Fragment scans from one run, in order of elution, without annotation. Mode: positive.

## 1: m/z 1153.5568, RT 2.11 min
86.096   10
104.106   19
498.150   12
499.154   4
557.164   33
558.167   8
571.179   29
572.182   7
630.192   100
631.195   25
1153.556   58

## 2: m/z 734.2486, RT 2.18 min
89.060   7
133.086   3
498.151   10
557.163   15
558.165   4
571.180   14
572.182   4
630.193   100
631.196   27

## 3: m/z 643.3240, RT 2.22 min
59.061   34
271.144   5
299.139   100
300.142   11
498.151   4
571.180   5

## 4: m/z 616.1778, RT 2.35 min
59.061   2
270.316   5
497.142   2
498.151   25
499.153   5
557.163   46
558.167   12
616.177   100

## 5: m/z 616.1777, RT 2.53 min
59.061   4
89.061   1
441.925   1
498.151   29
499.153   7
557.165   41
558.168   9
616.177   100

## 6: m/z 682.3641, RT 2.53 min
57.071   5
83.050   10
147.117   6
165.031   9
315.080   8
353.188   5
449.148   15
581.243   9
637.306   100
638.308   19
682.363   13

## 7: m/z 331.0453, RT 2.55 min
56.966   38
109.992   6
125.108   8
142.018   6
144.033   7
164.023   8
172.028   6
181.065   10
199.075   18
217.085   7
225.055   55
243.065   43
251.034   7
261.076   10
269.044   24
287.055   73
305.066   27
331.045   100

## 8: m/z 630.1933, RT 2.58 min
59.061   7
497.141   3
498.150   30
499.154   8
557.164   27
558.166   4
571.096   1
571.180   21
572.183   5
630.192   100

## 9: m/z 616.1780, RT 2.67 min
59.061   5
497.144   4
498.151   24
499.156   6
557.164   46
558.166   11
616.177   100

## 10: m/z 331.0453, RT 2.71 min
56.966   38
72.960   7
109.992   7
125.108   8
142.018   6
164.023   10
181.065   7
183.045   6
199.075   13
201.055   7
217.086   6
225.055   46
243.065   43
261.076   12
269.044   26
287.055   84
305.066   24
331.045   100

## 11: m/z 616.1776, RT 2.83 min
59.061   2
91.929   2
154.853   2
210.755   2
257.949   2
498.149   23
499.154   6
557.164   47
558.167   9
569.158   2
616.177   100

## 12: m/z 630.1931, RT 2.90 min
56.991   4
59.061   9
155.987   5
315.079   7
498.150   24
499.158   6
557.162   22
571.180   21
586.782   6
630.194   100

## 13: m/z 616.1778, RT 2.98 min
59.061   3
166.073   2
498.150   24
499.151   4
557.163   55
558.168   10
616.178   100

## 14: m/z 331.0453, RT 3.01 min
56.966   40
72.960   7
125.108   11
128.002   7
142.018   8
144.033   7
164.023   10
197.060   7
199.076   19
200.023   8
217.086   8
225.055   58
243.065   47
261.076   12
269.045   27
287.055   85
305.066   28
331.045   100

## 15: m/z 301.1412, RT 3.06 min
59.061   3
74.097   2
87.960   2
106.066   3
112.100   3
164.920   3
216.264   2
301.141   100

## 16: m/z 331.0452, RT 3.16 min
56.966   42
72.960   6
109.992   6
125.108   6
142.018   7
146.012   6
164.023   8
181.065   8
199.075   17
225.055   54
243.065   45
251.034   6
261.075   10
269.045   23
287.055   75
288.058   7
305.066   32
331.045   100

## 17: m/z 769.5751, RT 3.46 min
59.061   5
184.074   3
185.137   1
265.883   1
268.726   1
314.155   1
329.242   14
330.249   1
428.280   1
429.275   10
463.322   5
503.312   1
769.574   100

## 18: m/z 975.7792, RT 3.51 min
206.194   5
327.226   13
330.248   6
356.317   6
513.693   7
625.806   6
671.539   100
672.544   32
825.295   8
870.702   6
958.187   12
975.767   23

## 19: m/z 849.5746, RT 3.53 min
59.061   3
149.871   3
184.073   4
219.175   100
220.178   6
322.994   4
350.172   41
351.172   4
358.065   3
568.343   23
568.419   4
785.046   3
786.498   5
794.348   4
849.570   25

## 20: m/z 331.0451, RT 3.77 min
56.966   46
72.960   4
109.991   7
125.108   10
128.002   7
144.033   4
156.033   4
164.023   10
181.065   11
199.075   17
217.085   4
225.055   53
243.065   48
261.076   8
269.044   25
287.055   89
305.066   30
331.045   100

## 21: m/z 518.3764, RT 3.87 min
59.061   100
249.068   17
305.130   30
361.193   53
362.195   7
417.255   22
473.318   40
474.321   8

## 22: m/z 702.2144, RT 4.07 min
59.061   25
73.048   84
91.058   100
149.045   21
167.056   24
223.064   41
225.043   55
281.051   11
285.010   78
297.083   15
299.062   70
355.070   64
356.070   16
359.028   51
371.101   68
372.103   14
429.088   34
445.121   30

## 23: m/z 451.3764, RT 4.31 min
59.061   100
60.065   10
89.060   3
114.092   3
353.027   5
451.376   97

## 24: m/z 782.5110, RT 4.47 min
59.061   5
161.097   4
184.074   5
203.144   7
217.159   14
219.175   100
220.177   7
260.165   39
261.168   4
303.170   10
346.177   13
564.344   11
782.510   11

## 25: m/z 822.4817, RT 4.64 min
80.949   2
86.097   2
96.958   2
165.978   2
184.073   21
265.047   2
353.027   47
353.066   2
502.707   2
822.482   100

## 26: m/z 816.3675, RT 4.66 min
70.066   15
72.938   5
112.100   74
114.935   7
116.951   4
174.009   8
184.074   22
186.045   5
212.025   4
217.029   4
219.174   93
220.177   15
229.999   8
233.190   42
243.007   8
302.019   67
346.009   100
380.459   4

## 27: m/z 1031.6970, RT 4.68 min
90.978   5
127.112   12
327.253   13
349.237   14
493.350   100
494.355   17
750.208   3
976.644   3

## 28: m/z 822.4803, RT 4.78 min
86.097   3
118.083   1
119.992   2
152.008   2
171.169   2
179.108   2
184.074   19
200.185   2
209.807   1
219.175   8
353.027   3
822.483   100

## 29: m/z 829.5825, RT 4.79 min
58.898   4
79.096   4
95.009   5
111.895   5
184.074   10
195.100   6
219.175   100
291.100   5
388.062   7
422.954   6
829.577   24

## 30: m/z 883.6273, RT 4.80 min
127.112   5
184.075   8
301.142   9
327.254   17
349.236   5
413.267   100
414.271   13
493.350   79
494.357   16

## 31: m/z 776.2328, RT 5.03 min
73.048   87
91.058   100
149.045   13
167.056   28
184.074   31
223.064   31
225.043   43
281.052   13
285.010   72
297.082   13
299.062   88
355.070   73
356.069   13
359.029   44
371.102   67
372.102   15
429.089   27
445.120   29

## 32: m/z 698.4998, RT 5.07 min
59.061   3
119.086   100
120.089   6
184.074   14
282.280   7
653.441   11

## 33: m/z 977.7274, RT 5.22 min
78.105   5
91.936   19
111.013   5
127.112   22
281.323   5
282.926   5
327.253   6
327.920   5
332.133   5
341.269   8
349.236   18
384.306   6
493.351   99
494.354   23
507.366   100
508.371   8
644.721   6
778.472   6

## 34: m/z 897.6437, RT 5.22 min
102.925   6
104.962   5
118.118   6
136.854   7
184.074   36
189.104   7
301.142   8
327.255   8
413.267   100
414.271   11
421.652   7
502.297   8
507.367   94
508.371   11

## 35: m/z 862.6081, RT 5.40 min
60.082   3
86.097   16
125.000   9
184.074   100
185.077   4
804.555   19
805.557   7

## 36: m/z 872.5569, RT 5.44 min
86.097   20
125.000   10
184.074   100
185.077   3
872.558   14

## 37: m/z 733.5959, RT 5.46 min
86.097   12
125.000   7
184.074   100
185.077   3
675.544   13
676.549   4

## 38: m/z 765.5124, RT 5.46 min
86.097   38
146.982   38
184.074   20
282.279   4
474.466   3
514.461   82
515.464   19
638.452   31
639.456   9
697.526   100
698.528   32

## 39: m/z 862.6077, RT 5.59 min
86.097   16
125.000   9
184.074   100
804.554   19
805.560   6

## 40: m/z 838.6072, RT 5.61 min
60.082   4
86.097   16
125.000   11
184.074   100
185.077   4
780.553   19
781.562   6

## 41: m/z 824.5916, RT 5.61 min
86.097   18
125.000   10
184.074   100
185.077   3
766.538   16
767.542   4

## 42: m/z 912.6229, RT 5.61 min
86.097   22
125.000   11
184.074   100
854.570   22
855.574   8

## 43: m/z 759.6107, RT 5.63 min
60.082   3
86.097   12
125.000   7
184.074   100
701.560   11

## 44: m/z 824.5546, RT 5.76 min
60.082   3
86.097   17
125.000   9
184.074   100
824.559   11

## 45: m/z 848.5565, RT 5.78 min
60.082   4
86.097   18
125.000   10
184.073   100
185.077   4
848.556   12

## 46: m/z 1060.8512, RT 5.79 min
74.061   4
78.011   7
81.071   3
95.086   5
108.022   9
120.021   9
280.264   5
316.240   19
334.251   27
352.262   13
544.446   4
562.460   100
563.463   17

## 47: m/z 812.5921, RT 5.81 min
60.082   4
86.097   16
125.000   7
184.074   100
185.077   4
754.539   19
755.542   6

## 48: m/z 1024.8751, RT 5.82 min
94.066   3
95.086   3
242.248   14
250.253   9
280.264   23
298.274   21
316.285   9
521.380   4
522.387   11
523.390   16
524.392   11
525.393   6
526.484   100
527.487   14

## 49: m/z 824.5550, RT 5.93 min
60.082   4
86.097   17
125.000   10
184.074   100
824.557   15

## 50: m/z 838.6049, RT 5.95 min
60.082   3
86.097   16
125.000   9
184.073   100
780.554   19
781.556   6

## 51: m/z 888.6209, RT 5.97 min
86.097   20
125.000   9
146.982   4
184.074   100
830.570   22
831.573   8

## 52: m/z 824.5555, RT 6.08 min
60.082   4
86.097   18
125.000   9
184.074   100
185.077   3
824.558   14

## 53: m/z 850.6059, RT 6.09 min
60.082   3
86.097   18
125.000   10
184.074   100
185.077   3
792.554   16
793.556   6

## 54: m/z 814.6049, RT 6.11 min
60.082   3
86.097   19
125.000   8
146.982   5
184.074   100
756.555   20
757.558   7

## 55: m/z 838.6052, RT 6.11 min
60.082   3
86.097   19
125.000   8
184.074   100
780.554   18
781.557   5

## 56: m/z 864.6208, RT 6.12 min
60.082   3
86.097   17
125.000   9
184.074   100
806.570   21
807.573   6

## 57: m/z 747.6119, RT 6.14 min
86.097   12
125.000   7
184.073   100
671.487   5
689.559   11
690.566   4

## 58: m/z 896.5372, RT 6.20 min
81.071   4
86.097   31
125.000   13
146.982   29
184.074   100
645.483   17
769.474   4
780.552   8
828.547   41
829.555   16

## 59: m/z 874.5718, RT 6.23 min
86.097   18
125.000   11
146.982   3
184.074   100
185.077   4
874.576   14

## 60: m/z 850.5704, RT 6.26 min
86.097   18
125.000   10
184.074   100
185.077   4
850.569   11

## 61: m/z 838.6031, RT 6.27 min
86.097   18
125.000   9
184.074   100
780.554   17
781.558   7

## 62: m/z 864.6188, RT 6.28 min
60.082   4
86.097   18
125.000   9
184.074   100
806.570   17
807.573   6

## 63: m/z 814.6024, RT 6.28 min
86.097   17
125.000   8
184.074   100
756.554   20
757.558   5

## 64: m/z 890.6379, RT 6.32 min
86.097   19
125.000   9
184.074   100
185.077   4
832.585   25
833.589   8

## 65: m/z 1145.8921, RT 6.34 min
280.264   4
298.274   3
320.256   7
526.483   4
548.465   51
549.469   9
584.442   100
585.445   17

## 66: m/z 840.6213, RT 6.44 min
86.097   14
125.000   8
184.074   100
782.570   20
783.572   7

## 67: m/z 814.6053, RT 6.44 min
60.082   3
86.097   13
125.000   8
184.074   100
185.077   3
756.555   21
757.560   7

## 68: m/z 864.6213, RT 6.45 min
86.097   17
125.000   9
184.074   100
185.077   3
806.570   19
807.574   8

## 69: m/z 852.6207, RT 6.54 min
60.082   3
86.097   15
125.000   9
184.074   100
185.077   4
794.568   11
795.572   3

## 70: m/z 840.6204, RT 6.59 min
60.082   3
86.097   17
125.000   9
184.073   100
185.077   4
782.569   19
783.573   7

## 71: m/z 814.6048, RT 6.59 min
60.082   3
86.097   15
125.000   8
184.073   100
185.077   3
756.554   23
757.556   7

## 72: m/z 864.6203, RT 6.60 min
86.097   16
125.000   9
184.074   100
806.570   21
807.574   7

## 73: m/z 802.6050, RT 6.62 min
60.082   3
86.097   16
125.000   8
184.073   100
744.554   20
745.558   5

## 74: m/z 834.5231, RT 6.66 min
60.082   5
86.097   28
87.101   3
125.000   12
146.982   21
184.074   100
185.077   15
561.488   4
583.473   7
766.535   20
767.542   6

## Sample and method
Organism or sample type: Homo sapiens
Sample: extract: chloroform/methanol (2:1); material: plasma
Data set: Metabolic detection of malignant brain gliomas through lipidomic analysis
